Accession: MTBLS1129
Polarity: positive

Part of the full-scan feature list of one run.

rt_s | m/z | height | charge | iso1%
162 | 575.301 | 3.9e3 | 3 | 76
162 | 766.562 | 2.0e4 | - | -
162 | 957.949 | 1.4e4 | 1 | 14
162 | 957.698 | 1.1e4 | 2 | 104
162 | 787.121 | 9.3e3 | 2 | 133
162 | 766.963 | 9.3e3 | - | -
162 | 793.183 | 8.5e3 | - | -
162 | 958.451 | 7.5e3 | - | -
162 | 830.198 | 7.4e3 | 1 | 29
162 | 393.758 | 6.9e3 | - | -
162 | 830.797 | 6.1e3 | - | -
162 | 630.099 | 6.0e3 | - | -
162 | 630.301 | 6.0e3 | - | -
162 | 991.227 | 5.4e3 | 2 | 66
162 | 953.705 | 4.5e3 | 2 | 124
162 | 915.453 | 4.3e3 | - | -
162 | 957.450 | 4.2e3 | - | -
162 | 629.898 | 4.0e3 | - | -
162 | 330.205 | 4.0e3 | - | -
162 | 774.352 | 3.9e3 | - | -
162 | 796.854 | 3.9e3 | - | -
163 | 758.573 | 3.6e4 | 1 | 73
163 | 948.964 | 3.2e4 | - | -
163 | 947.963 | 2.0e4 | - | -
163 | 766.363 | 1.6e4 | 1 | 19
163 | 766.763 | 1.5e4 | - | -
163 | 787.374 | 1.3e4 | 2 | 53
163 | 830.399 | 9.0e3 | - | -
163 | 830.596 | 8.6e3 | - | -
163 | 793.380 | 8.4e3 | - | -
163 | 793.577 | 7.1e3 | - | -
163 | 766.161 | 7.0e3 | 1 | 74
163 | 953.954 | 5.3e3 | 2 | 80
163 | 793.780 | 4.7e3 | - | -
163 | 967.433 | 4.7e3 | 1 | 29
163 | 763.364 | 4.4e3 | - | -
163 | 493.786 | 4.3e3 | 2 | 66
163 | 991.719 | 4.3e3 | - | -
163 | 774.151 | 4.1e3 | - | -
163 | 773.949 | 4.1e3 | - | -
163 | 330.200 | 3.8e3 | - | -
163 | 763.568 | 3.8e3 | - | -
163 | 967.183 | 3.7e3 | 2 | 102
163 | 486.584 | 6.9e3 | 3 | 52
163 | 640.328 | 5.6e3 | 2 | 67
163 | 998.491 | 4.5e3 | 3 | 147
163 | 587.320 | 3.9e3 | 2 | 72
164 | 749.371 | 2.6e4 | 2 | 54
164 | 749.122 | 1.7e4 | 2 | 126
164 | 516.307 | 1.2e4 | 2 | 49
164 | 583.699 | 7.5e3 | - | -
164 | 583.903 | 5.8e3 | - | -
164 | 486.419 | 4.6e3 | 3 | 144
164 | 583.499 | 4.4e3 | - | -
164 | 504.583 | 1.3e4 | 3 | 74
164 | 505.249 | 4.3e3 | - | -
164 | 737.392 | 2.3e4 | 2 | 82
164 | 622.799 | 6.3e3 | 2 | 69
164 | 756.364 | 5.1e3 | 2 | 60
164 | 403.209 | 4.8e3 | 2 | 43
164 | 378.689 | 4.1e3 | 2 | 39
164 | 553.293 | 4.1e3 | - | -
165 | 478.489 | 3.7e4 | - | -
165 | 478.239 | 3.5e4 | 2 | 59
165 | 637.312 | 1.8e4 | 3 | 96
165 | 478.987 | 8.2e3 | - | -
165 | 400.585 | 5.6e3 | 3 | 56
165 | 487.726 | 5.0e3 | 2 | 68
165 | 487.973 | 4.8e3 | - | -
165 | 649.965 | 4.4e3 | 3 | 105
165 | 432.280 | 3.2e4 | 1 | 17
165 | 538.782 | 2.5e4 | - | -
165 | 538.531 | 2.2e4 | 2 | 74
165 | 437.236 | 2.1e4 | 1 | 18
165 | 539.282 | 7.8e3 | - | -
165 | 272.936 | 7.7e3 | - | -
165 | 415.253 | 7.6e3 | 1 | 23
165 | 431.227 | 7.2e3 | - | -
166 | 431.028 | 6.7e3 | - | -
166 | 718.036 | 6.2e3 | 3 | 71
166 | 694.866 | 5.8e3 | 2 | 74
166 | 431.428 | 4.3e3 | - | -
166 | 599.389 | 1.5e4 | 1 | 34
166 | 300.197 | 5.9e3 | 2 | 34
166 | 263.138 | 4.9e3 | - | -
166 | 343.130 | 1.5e4 | 1 | 15
166 | 525.868 | 7.2e3 | - | -
166 | 525.665 | 5.3e3 | - | -
166 | 543.631 | 4.5e3 | - | -
166 | 656.831 | 4.4e3 | 2 | 97
166 | 543.463 | 3.8e3 | 3 | 66
167 | 526.065 | 6.3e3 | - | -
167 | 596.649 | 6.1e3 | 3 | 94
167 | 507.936 | 5.3e3 | 3 | 88
167 | 657.081 | 5.2e3 | 2 | 48
167 | 397.227 | 1.4e4 | 2 | 46
167 | 544.627 | 7.6e3 | 3 | 85
167 | 248.223 | 9.5e3 | - | -
167 | 442.926 | 1.3e4 | 3 | 78
167 | 257.975 | 8.5e3 | - | -
